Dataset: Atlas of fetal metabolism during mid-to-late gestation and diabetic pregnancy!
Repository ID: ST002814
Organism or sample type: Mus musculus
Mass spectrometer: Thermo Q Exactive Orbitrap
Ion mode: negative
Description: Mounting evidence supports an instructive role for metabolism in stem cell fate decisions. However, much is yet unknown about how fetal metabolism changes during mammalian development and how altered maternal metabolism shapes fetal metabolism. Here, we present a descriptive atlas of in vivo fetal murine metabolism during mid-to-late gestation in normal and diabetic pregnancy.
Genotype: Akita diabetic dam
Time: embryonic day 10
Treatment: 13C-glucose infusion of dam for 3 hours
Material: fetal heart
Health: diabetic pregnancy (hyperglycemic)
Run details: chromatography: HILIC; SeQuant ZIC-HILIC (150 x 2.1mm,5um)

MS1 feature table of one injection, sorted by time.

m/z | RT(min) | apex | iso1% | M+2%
205.0246 | 12.42 | 1.6e4 | - | -
171.0934 | 12.42 | 1.5e4 | - | -
157.0131 | 12.42 | 1.3e4 | - | -
263.0799 | 12.42 | 1.2e4 | - | -
179.0088 | 12.47 | 3.1e4 | - | -
238.1078 | 12.47 | 2.8e4 | - | -
161.9821 | 12.47 | 2.3e4 | - | -
249.0145 | 12.47 | 2.2e4 | - | -
253.0347 | 12.47 | 1.4e4 | - | -
137.9898 | 12.47 | 1.3e4 | - | -
212.0880 | 12.47 | 1.2e4 | - | -
198.9874 | 12.53 | 3.2e5 | 7 | -
225.9985 | 12.53 | 2.2e5 | 10 | -
234.0036 | 12.53 | 1.8e5 | 10 | -
188.9931 | 12.53 | 1.2e5 | 10 | 10
182.0085 | 12.53 | 8.7e4 | - | -
226.0097 | 12.53 | 3.0e4 | - | -
154.9972 | 12.53 | 2.9e4 | - | -
244.9497 | 12.53 | 2.9e4 | - | -
267.0175 | 12.53 | 2.5e4 | - | -
184.9517 | 12.53 | 2.1e4 | - | -
95.9747 | 12.53 | 1.8e4 | - | -
277.0096 | 12.53 | 1.4e4 | - | -
167.9594 | 12.53 | 1.4e4 | - | -
216.9991 | 12.53 | 1.2e4 | - | -
320.0615 | 12.59 | 3.0e5 | 15 | 6
252.0143 | 12.59 | 2.0e5 | 10 | -
233.0295 | 12.59 | 7.0e4 | - | -
302.0510 | 12.59 | 6.5e4 | - | -
138.9862 | 12.59 | 5.7e4 | - | -
166.9718 | 12.59 | 5.4e4 | - | -
190.0133 | 12.59 | 4.7e4 | - | -
182.0198 | 12.59 | 3.7e4 | - | -
206.0085 | 12.59 | 3.5e4 | - | -
160.9683 | 12.59 | 2.9e4 | - | -
208.9898 | 12.59 | 2.9e4 | - | -
105.0158 | 12.59 | 2.7e4 | - | -
208.0239 | 12.59 | 2.0e4 | - | -
207.9935 | 12.59 | 2.0e4 | - | -
138.0295 | 12.59 | 1.8e4 | - | -
286.9678 | 12.59 | 1.6e4 | - | -
261.0034 | 12.59 | 1.5e4 | - | -
164.0340 | 12.59 | 1.4e4 | - | -
104.0194 | 12.59 | 1.2e4 | - | -
164.9827 | 12.64 | 1.2e5 | - | -
218.9923 | 12.64 | 5.1e4 | - | -
189.0394 | 12.64 | 3.2e4 | - | -
184.9862 | 12.64 | 2.5e4 | - | -
342.0434 | 12.64 | 2.4e4 | - | -
165.9755 | 12.64 | 2.3e4 | - | -
130.9951 | 12.64 | 2.2e4 | - | -
126.9978 | 12.64 | 2.1e4 | - | -
182.9824 | 12.64 | 2.0e4 | - | -
131.0122 | 12.64 | 2.0e4 | - | -
129.9989 | 12.64 | 1.9e4 | - | -
130.0159 | 12.64 | 1.7e4 | - | -
243.9533 | 12.64 | 1.7e4 | - | -
159.5262 | 12.64 | 1.5e4 | - | -
252.9967 | 12.64 | 1.3e4 | - | -
296.9698 | 12.64 | 1.2e4 | - | -
197.0191 | 12.64 | 1.1e4 | - | -
253.0096 | 12.70 | 4.6e4 | - | -
217.9960 | 12.70 | 3.2e4 | - | -
155.0084 | 12.70 | 1.6e4 | - | -
184.9364 | 12.70 | 1.5e4 | - | -
246.9386 | 12.70 | 1.4e4 | - | -
241.9935 | 12.76 | 4.1e4 | - | -
239.0189 | 12.76 | 3.7e4 | - | -
242.9608 | 12.76 | 2.3e4 | - | -
341.1911 | 12.76 | 2.3e4 | - | -
216.8529 | 12.76 | 1.4e4 | - | -
241.0017 | 12.76 | 1.2e4 | - | -
167.0087 | 12.81 | 3.5e4 | - | -
210.9982 | 12.81 | 2.1e4 | - | -
323.0728 | 12.81 | 1.6e4 | - | -
173.1270 | 12.81 | 1.6e4 | - | -
293.0628 | 12.87 | 1.1e5 | - | -
104.9987 | 12.87 | 3.6e4 | - | -
225.0144 | 12.87 | 3.2e4 | - | -
257.0862 | 12.87 | 3.2e4 | - | -
156.0766 | 12.87 | 2.2e4 | - | -
173.0778 | 12.87 | 2.2e4 | - | -
369.0573 | 12.87 | 1.7e4 | - | -
321.0843 | 12.87 | 1.3e4 | - | -
373.0652 | 12.87 | 1.2e4 | - | -
195.0853 | 12.93 | 2.8e5 | 7 | -
131.0812 | 12.93 | 2.0e5 | 5 | -
271.0809 | 12.93 | 1.4e5 | 9 | -
369.1970 | 12.93 | 7.7e4 | - | -
347.2152 | 12.93 | 6.0e4 | - | -
384.1914 | 12.93 | 5.1e4 | 18 | -
235.0781 | 12.93 | 4.6e4 | - | -
174.1007 | 12.93 | 3.8e4 | - | -
279.0681 | 12.93 | 3.1e4 | - | -
178.0586 | 12.93 | 3.0e4 | - | -
213.0835 | 12.93 | 2.7e4 | - | -
269.0047 | 12.93 | 2.5e4 | - | -
445.1922 | 12.93 | 2.4e4 | - | -
251.0936 | 12.93 | 2.4e4 | - | -
362.1471 | 12.93 | 2.2e4 | - | -
391.0394 | 12.93 | 2.2e4 | - | -
391.1791 | 12.93 | 1.7e4 | - | -
295.0329 | 12.93 | 1.5e4 | - | -
243.1071 | 12.93 | 1.4e4 | - | -
253.0760 | 12.93 | 1.3e4 | - | -
467.1741 | 12.93 | 1.3e4 | - | -
184.9676 | 12.98 | 4.1e4 | - | -
315.0444 | 12.98 | 3.4e4 | - | -
229.0611 | 12.98 | 3.4e4 | - | -
140.0085 | 12.98 | 2.4e4 | - | -
301.0500 | 12.98 | 1.9e4 | - | -
211.0592 | 12.98 | 1.4e4 | - | -
413.0216 | 12.98 | 1.2e4 | - | -
219.0139 | 12.98 | 1.2e4 | - | -
112.9359 | 13.04 | 4.7e5 | - | -
182.0085 | 13.04 | 8.0e4 | - | -
253.0016 | 13.04 | 5.8e4 | - | -
249.9987 | 13.04 | 2.0e4 | - | -
173.1294 | 13.04 | 1.9e4 | - | -
209.0191 | 13.04 | 1.9e4 | - | -
171.9990 | 13.04 | 1.7e4 | - | -
309.0276 | 13.04 | 1.1e4 | - | -
225.0032 | 13.10 | 1.0e5 | - | -
191.9598 | 13.10 | 3.0e4 | - | -
224.0192 | 13.10 | 2.0e4 | - | -
204.9977 | 13.10 | 1.4e4 | - | -
152.9850 | 13.15 | 4.0e4 | - | -
222.9988 | 13.15 | 3.1e4 | - | -
209.0082 | 13.21 | 5.5e4 | - | -
160.9980 | 13.21 | 2.9e4 | - | -
197.9567 | 13.21 | 2.1e4 | - | -
179.0088 | 13.21 | 1.7e4 | - | -
204.0042 | 13.21 | 1.2e4 | - | -
171.9698 | 13.27 | 7.3e4 | - | -
182.9563 | 13.27 | 6.8e4 | - | -
163.9863 | 13.27 | 5.2e4 | - | -
208.9751 | 13.27 | 4.5e4 | - | -
96.9587 | 13.27 | 3.1e4 | - | -
317.8731 | 13.27 | 3.0e4 | - | -
127.9798 | 13.27 | 2.6e4 | - | -
183.0029 | 13.27 | 2.0e4 | - | -
188.9539 | 13.27 | 1.6e4 | - | -
195.9992 | 13.27 | 1.3e4 | - | -
199.9460 | 13.33 | 1.5e4 | - | -
206.0086 | 13.38 | 2.3e4 | - | -
184.8933 | 13.38 | 1.2e4 | - | -
187.1190 | 13.44 | 1.0e5 | 8 | -
198.9532 | 13.44 | 7.4e4 | - | -
220.9354 | 13.44 | 4.4e4 | - | -
209.1008 | 13.44 | 1.5e4 | - | -
106.0397 | 13.44 | 1.3e4 | - | -
182.9563 | 13.51 | 6.2e4 | - | -
298.9127 | 13.51 | 1.4e4 | - | -
276.9313 | 13.51 | 1.2e4 | - | -
238.9861 | 13.56 | 4.5e4 | - | -
261.0035 | 13.56 | 2.5e4 | - | -
261.9987 | 13.56 | 2.1e4 | - | -
241.9643 | 13.56 | 1.3e4 | - | -
289.0198 | 13.56 | 1.1e4 | - | -
184.9519 | 13.62 | 2.1e4 | - | -
219.9390 | 13.62 | 1.3e4 | - | -
225.0032 | 13.68 | 3.0e5 | 9 | -
183.0290 | 13.68 | 4.1e4 | - | -
96.9586 | 13.68 | 3.4e4 | - | -
258.9204 | 13.68 | 1.6e4 | - | -
234.9990 | 13.68 | 1.3e4 | - | -
210.9986 | 13.68 | 1.2e4 | - | -
277.0097 | 13.68 | 1.1e4 | - | -
182.9911 | 13.74 | 7.5e4 | - | -
167.0087 | 13.74 | 2.6e4 | - | -
114.9327 | 13.74 | 1.6e4 | - | -
254.8749 | 13.74 | 1.4e4 | - | -
181.0133 | 13.74 | 1.4e4 | - | -
241.9936 | 13.80 | 1.3e5 | - | -
180.9881 | 13.80 | 7.9e4 | - | -
105.9345 | 13.80 | 2.1e4 | - | -
239.9812 | 13.80 | 1.5e4 | - | -
232.8927 | 13.80 | 1.1e4 | - | -
182.9359 | 13.85 | 8.6e4 | - | -
184.9327 | 13.85 | 2.7e4 | - | -
268.0095 | 13.92 | 3.0e4 | - | -
267.0142 | 13.92 | 2.5e4 | - | -
258.0039 | 13.92 | 2.0e4 | - | -
120.0190 | 13.92 | 1.7e4 | - | -
253.9938 | 13.92 | 1.4e4 | - | -
260.8731 | 13.97 | 1.8e5 | - | -
118.9409 | 13.97 | 1.1e5 | - | -
218.9708 | 13.97 | 7.8e4 | - | -
282.8551 | 13.97 | 6.0e4 | - | -
358.8499 | 13.97 | 5.7e4 | - | -
96.9587 | 13.97 | 3.4e4 | - | -
380.8317 | 13.97 | 3.0e4 | - | -
280.8599 | 13.97 | 2.9e4 | - | -
240.8953 | 13.97 | 2.2e4 | - | -
184.9516 | 13.97 | 2.1e4 | - | -
300.8529 | 13.97 | 1.8e4 | - | -
106.0397 | 13.97 | 1.8e4 | - | -
471.9607 | 13.97 | 1.8e4 | - | -
342.8645 | 13.97 | 1.7e4 | - | -
322.8475 | 13.97 | 1.7e4 | - | -
